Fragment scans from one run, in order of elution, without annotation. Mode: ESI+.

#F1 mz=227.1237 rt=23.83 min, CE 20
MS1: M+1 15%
ion 57.077: 256; ion 78.903: 209
ion 107.966: 999; ion 127.904: 209
ion 131.985: 209; ion 154.939: 558

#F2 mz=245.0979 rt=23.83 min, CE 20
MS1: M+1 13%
ion 43.022: 999; ion 72.944: 999
ion 168.213: 999

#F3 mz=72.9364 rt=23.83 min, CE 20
ion 55.935: 999

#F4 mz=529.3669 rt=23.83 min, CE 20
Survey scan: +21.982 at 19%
ion 44.019: 161; ion 45.033: 749
ion 63.039: 161; ion 171.099: 161
ion 172.864: 161; ion 192.991: 161
ion 221.135: 999; ion 265.813: 161
ion 292.333: 624; ion 331.234: 178
ion 365.706: 161; ion 368.158: 803
ion 379.277: 606; ion 436.132: 161
ion 458.146: 161; ion 465.685: 161
ion 470.937: 161; ion 486.840: 553

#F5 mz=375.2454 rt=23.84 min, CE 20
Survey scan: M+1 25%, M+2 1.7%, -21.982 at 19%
ion 186.012: 21; ion 199.016: 74
ion 212.817: 21; ion 249.105: 67
ion 250.989: 58; ion 254.879: 21
ion 261.267: 21; ion 273.104: 76
ion 312.280: 168; ion 323.140: 21
ion 358.237: 21; ion 368.760: 21
ion 375.245: 999

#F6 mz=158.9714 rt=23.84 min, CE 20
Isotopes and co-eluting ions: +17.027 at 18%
ion 48.532: 50; ion 50.845: 50
ion 56.941: 999; ion 80.486: 50
ion 96.394: 50; ion 100.388: 50
ion 111.210: 50; ion 121.960: 50
ion 129.334: 50; ion 132.966: 182
ion 146.727: 50

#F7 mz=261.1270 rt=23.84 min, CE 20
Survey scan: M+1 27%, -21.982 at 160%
ion 59.052: 237; ion 68.994: 204
ion 91.881: 59; ion 126.943: 296
ion 141.953: 191; ion 149.994: 283
ion 164.890: 59; ion 186.960: 59
ion 189.929: 59; ion 223.128: 59
ion 261.125: 999

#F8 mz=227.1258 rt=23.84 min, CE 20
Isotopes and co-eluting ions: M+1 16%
ion 41.907: 166; ion 45.033: 999
ion 66.039: 166; ion 89.998: 166
ion 192.223: 166; ion 211.014: 166

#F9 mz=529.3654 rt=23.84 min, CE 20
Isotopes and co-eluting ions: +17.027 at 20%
ion 71.085: 590; ion 94.971: 204
ion 119.084: 999; ion 124.986: 772
ion 136.050: 204; ion 145.858: 204
ion 184.169: 204; ion 195.937: 204
ion 239.933: 204; ion 246.147: 204
ion 276.079: 204; ion 276.329: 204
ion 453.394: 204; ion 469.853: 431

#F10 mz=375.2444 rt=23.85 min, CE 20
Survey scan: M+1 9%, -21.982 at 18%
ion 66.889: 20; ion 77.934: 20
ion 78.906: 20; ion 109.878: 23
ion 189.860: 20; ion 204.261: 20
ion 213.928: 20; ion 216.756: 20
ion 236.944: 61; ion 253.919: 54
ion 258.244: 86; ion 261.973: 20
ion 294.226: 41; ion 316.333: 43
ion 324.973: 20; ion 350.927: 20
ion 368.217: 20; ion 375.245: 999

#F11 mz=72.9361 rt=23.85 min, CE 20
ion 41.518: 112; ion 46.873: 112
ion 49.881: 112; ion 55.935: 999
ion 61.051: 112; ion 63.519: 112
ion 69.885: 112; ion 70.846: 112

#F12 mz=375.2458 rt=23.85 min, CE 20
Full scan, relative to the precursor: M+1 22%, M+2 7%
ion 61.039: 80; ion 93.895: 20
ion 130.146: 20; ion 195.122: 116
ion 209.940: 96; ion 210.927: 20
ion 227.223: 20; ion 240.928: 20
ion 244.233: 20; ion 282.234: 20
ion 325.081: 20; ion 375.246: 999

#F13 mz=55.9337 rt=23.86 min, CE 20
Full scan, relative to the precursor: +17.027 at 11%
ion 53.937: 530; ion 55.933: 999

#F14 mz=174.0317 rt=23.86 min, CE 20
ion 60.987: 999; ion 114.955: 694
ion 116.011: 583; ion 118.082: 250
ion 125.879: 250; ion 141.157: 250

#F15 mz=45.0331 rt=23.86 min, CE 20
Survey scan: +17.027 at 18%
ion 40.778: 999

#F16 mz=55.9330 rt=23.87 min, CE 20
ion 43.208: 187; ion 43.264: 187
ion 55.933: 999

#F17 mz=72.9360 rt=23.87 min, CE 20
ion 43.427: 899; ion 49.103: 899
ion 50.515: 899; ion 52.253: 899
ion 55.933: 999; ion 71.428: 899

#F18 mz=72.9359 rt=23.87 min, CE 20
ion 43.342: 70; ion 50.737: 70
ion 51.637: 70; ion 53.095: 70
ion 53.614: 70; ion 55.933: 999
ion 58.838: 70; ion 72.936: 336

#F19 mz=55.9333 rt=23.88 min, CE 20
ion 48.856: 375; ion 55.932: 999

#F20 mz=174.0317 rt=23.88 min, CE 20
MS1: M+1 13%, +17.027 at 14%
ion 43.748: 134; ion 54.152: 134
ion 56.698: 134; ion 63.002: 999
ion 73.226: 134; ion 76.432: 134
ion 79.586: 134; ion 85.815: 134
ion 114.398: 134; ion 136.597: 134
ion 136.656: 134; ion 140.698: 134
ion 155.764: 134; ion 169.585: 134
ion 171.560: 134

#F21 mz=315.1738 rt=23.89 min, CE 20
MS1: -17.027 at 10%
ion 41.966: 180; ion 45.033: 999
ion 88.029: 180; ion 119.913: 180
ion 121.063: 679; ion 142.940: 180
ion 154.905: 799; ion 166.929: 599
ion 197.829: 180; ion 236.281: 180
ion 240.089: 180; ion 255.942: 400
ion 280.694: 180; ion 286.099: 180

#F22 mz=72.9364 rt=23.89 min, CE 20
ion 51.954: 138; ion 55.934: 999
ion 66.900: 138

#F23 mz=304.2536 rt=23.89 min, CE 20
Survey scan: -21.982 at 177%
ion 61.038: 999; ion 77.894: 204
ion 81.099: 204; ion 85.122: 204
ion 88.070: 204; ion 130.951: 204
ion 163.903: 204; ion 185.941: 204
ion 207.164: 204; ion 211.019: 204
ion 211.953: 908; ion 226.993: 204

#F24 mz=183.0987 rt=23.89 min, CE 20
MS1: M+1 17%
ion 40.986: 999; ion 45.033: 916
ion 75.982: 107; ion 103.077: 107
ion 143.117: 452

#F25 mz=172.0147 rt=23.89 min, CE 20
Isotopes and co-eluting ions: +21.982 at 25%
ion 41.105: 999; ion 55.293: 999
ion 58.501: 999; ion 76.992: 999
ion 82.589: 999; ion 84.818: 999
ion 91.426: 999; ion 101.926: 999
ion 105.284: 999; ion 107.544: 999
ion 127.449: 999; ion 132.318: 999
ion 138.618: 999; ion 141.336: 999
ion 148.942: 999; ion 157.247: 999

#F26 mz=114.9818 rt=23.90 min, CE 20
ion 40.433: 999; ion 43.823: 999
ion 46.324: 999; ion 51.396: 999
ion 75.733: 999; ion 77.214: 999
ion 86.543: 999; ion 104.824: 999

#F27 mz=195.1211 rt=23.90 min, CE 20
ion 42.033: 999; ion 45.033: 703
ion 86.915: 166; ion 174.981: 666

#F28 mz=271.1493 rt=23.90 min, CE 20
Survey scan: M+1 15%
ion 45.032: 527; ion 53.039: 518
ion 72.901: 83; ion 85.886: 83
ion 113.948: 287; ion 128.089: 83
ion 132.043: 416; ion 145.978: 83
ion 150.933: 675; ion 168.884: 176
ion 175.136: 83; ion 180.981: 426
ion 228.152: 83; ion 235.026: 83
ion 254.244: 999

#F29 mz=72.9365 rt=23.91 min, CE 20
ion 40.042: 184; ion 51.601: 184
ion 55.934: 999; ion 57.927: 184
ion 58.578: 184; ion 63.639: 184
ion 72.936: 652

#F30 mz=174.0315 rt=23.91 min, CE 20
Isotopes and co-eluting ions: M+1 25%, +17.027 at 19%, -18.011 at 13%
ion 71.952: 490; ion 81.110: 170
ion 129.010: 999; ion 144.032: 170
ion 147.026: 170; ion 165.100: 170

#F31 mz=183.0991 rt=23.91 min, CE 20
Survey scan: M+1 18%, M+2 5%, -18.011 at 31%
ion 69.079: 999; ion 82.657: 999
ion 89.219: 999; ion 91.959: 999
ion 130.319: 999; ion 133.786: 999
ion 140.083: 999

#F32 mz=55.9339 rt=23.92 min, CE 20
ion 40.040: 114; ion 49.341: 114
ion 53.093: 114; ion 53.939: 519
ion 55.934: 999

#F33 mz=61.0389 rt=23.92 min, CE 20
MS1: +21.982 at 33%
ion 40.335: 999; ion 41.415: 999
ion 44.790: 999; ion 47.121: 999

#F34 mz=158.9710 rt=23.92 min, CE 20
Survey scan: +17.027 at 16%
ion 41.031: 192; ion 52.946: 40
ion 53.939: 165; ion 55.934: 410
ion 56.941: 999; ion 57.005: 40
ion 74.108: 40; ion 79.945: 40
ion 99.982: 40

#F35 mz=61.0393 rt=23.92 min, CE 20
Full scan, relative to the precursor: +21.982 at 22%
ion 48.086: 999

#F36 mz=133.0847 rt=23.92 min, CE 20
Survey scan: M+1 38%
ion 45.033: 999; ion 106.064: 563
ion 120.896: 127; ion 130.089: 127

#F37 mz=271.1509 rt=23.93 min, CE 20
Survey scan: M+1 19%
ion 45.033: 999; ion 58.966: 143
ion 82.117: 143; ion 83.112: 143
ion 88.978: 666; ion 107.926: 809
ion 133.855: 143; ion 150.932: 587
ion 163.973: 809; ion 184.963: 809
ion 195.163: 143; ion 216.240: 143

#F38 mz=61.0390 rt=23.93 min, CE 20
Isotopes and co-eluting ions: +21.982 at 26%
ion 45.178: 999; ion 47.949: 999
ion 52.390: 999

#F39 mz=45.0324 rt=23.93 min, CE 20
ion 42.855: 999

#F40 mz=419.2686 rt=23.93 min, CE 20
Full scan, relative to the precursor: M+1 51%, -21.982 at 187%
ion 61.028: 158; ion 71.092: 789
ion 167.952: 158; ion 173.973: 158
ion 193.839: 315; ion 195.765: 158
ion 210.872: 158; ion 260.206: 158
ion 260.936: 158; ion 296.261: 158
ion 302.002: 701; ion 357.860: 701
ion 383.027: 158; ion 419.270: 999

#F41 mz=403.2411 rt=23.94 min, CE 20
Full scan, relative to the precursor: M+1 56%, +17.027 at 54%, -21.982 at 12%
ion 58.909: 173; ion 72.045: 173
ion 146.937: 173; ion 147.095: 173
ion 191.105: 500; ion 222.176: 173
ion 257.076: 173; ion 264.933: 173
ion 292.212: 173; ion 360.893: 864
ion 369.293: 577; ion 370.943: 173
ion 377.309: 173; ion 403.240: 999

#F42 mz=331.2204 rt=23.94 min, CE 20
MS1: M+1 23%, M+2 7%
ion 55.934: 513; ion 57.069: 763
ion 58.067: 666; ion 61.039: 500
ion 72.936: 736; ion 102.947: 375
ion 112.917: 583; ion 116.887: 194
ion 132.900: 721; ion 133.970: 638
ion 138.961: 416; ion 150.915: 749
ion 153.968: 569; ion 163.973: 638
ion 168.919: 666; ion 173.973: 999
ion 178.919: 777; ion 180.913: 430
ion 189.990: 763; ion 192.934: 264
ion 195.159: 125; ion 223.061: 694
ion 246.954: 125; ion 254.957: 458
ion 261.002: 472; ion 271.983: 416
ion 314.203: 569; ion 331.223: 402

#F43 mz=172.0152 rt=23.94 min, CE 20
ion 80.836: 391; ion 104.409: 391
ion 112.897: 999; ion 159.270: 391

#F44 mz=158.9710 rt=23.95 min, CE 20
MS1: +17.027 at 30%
ion 40.854: 87; ion 47.799: 87
ion 54.947: 601; ion 56.941: 999
ion 59.427: 87; ion 65.671: 87
ion 68.049: 514; ion 71.116: 87
ion 85.700: 87; ion 104.152: 87
ion 108.574: 87; ion 109.693: 87
ion 131.181: 87; ion 137.377: 87

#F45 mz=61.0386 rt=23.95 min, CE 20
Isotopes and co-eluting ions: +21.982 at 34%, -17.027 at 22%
ion 54.532: 999; ion 58.619: 999

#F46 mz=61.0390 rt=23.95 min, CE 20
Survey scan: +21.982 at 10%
ion 40.657: 999; ion 52.513: 999

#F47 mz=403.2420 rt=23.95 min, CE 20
ion 124.881: 102; ion 138.126: 102
ion 161.052: 465; ion 199.189: 102
ion 283.011: 522; ion 290.098: 102
ion 309.383: 102; ion 330.702: 102
ion 403.241: 999

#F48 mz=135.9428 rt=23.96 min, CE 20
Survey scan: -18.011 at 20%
ion 45.033: 999; ion 64.041: 180
ion 72.936: 839; ion 87.102: 180
ion 95.102: 180

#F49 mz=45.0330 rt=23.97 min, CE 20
ion 42.726: 999; ion 43.454: 999

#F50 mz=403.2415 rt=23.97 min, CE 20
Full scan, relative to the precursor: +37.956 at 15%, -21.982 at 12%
ion 41.037: 303; ion 58.908: 272
ion 69.884: 272; ion 99.948: 272
ion 117.997: 272; ion 127.166: 272
ion 218.969: 272; ion 248.159: 272
ion 262.923: 999; ion 298.859: 878
ion 376.808: 272

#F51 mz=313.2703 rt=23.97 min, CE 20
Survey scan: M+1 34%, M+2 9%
ion 43.054: 999; ion 45.033: 853
ion 57.068: 797; ion 68.459: 101
ion 75.335: 101; ion 78.468: 101
ion 96.756: 101; ion 102.513: 101

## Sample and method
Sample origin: Homo sapiens
Acquired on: Bruker TIMS tof MS
Extract: untreated raw urine
Material: urine
Sample: factor: Metabolite peak Area; chromatography: Reversed phase; Bruker Intensity Solo 1.8 C18-2 (2.1 × 100 mm 1.8 μm 90 Å); sample source: Urine
Data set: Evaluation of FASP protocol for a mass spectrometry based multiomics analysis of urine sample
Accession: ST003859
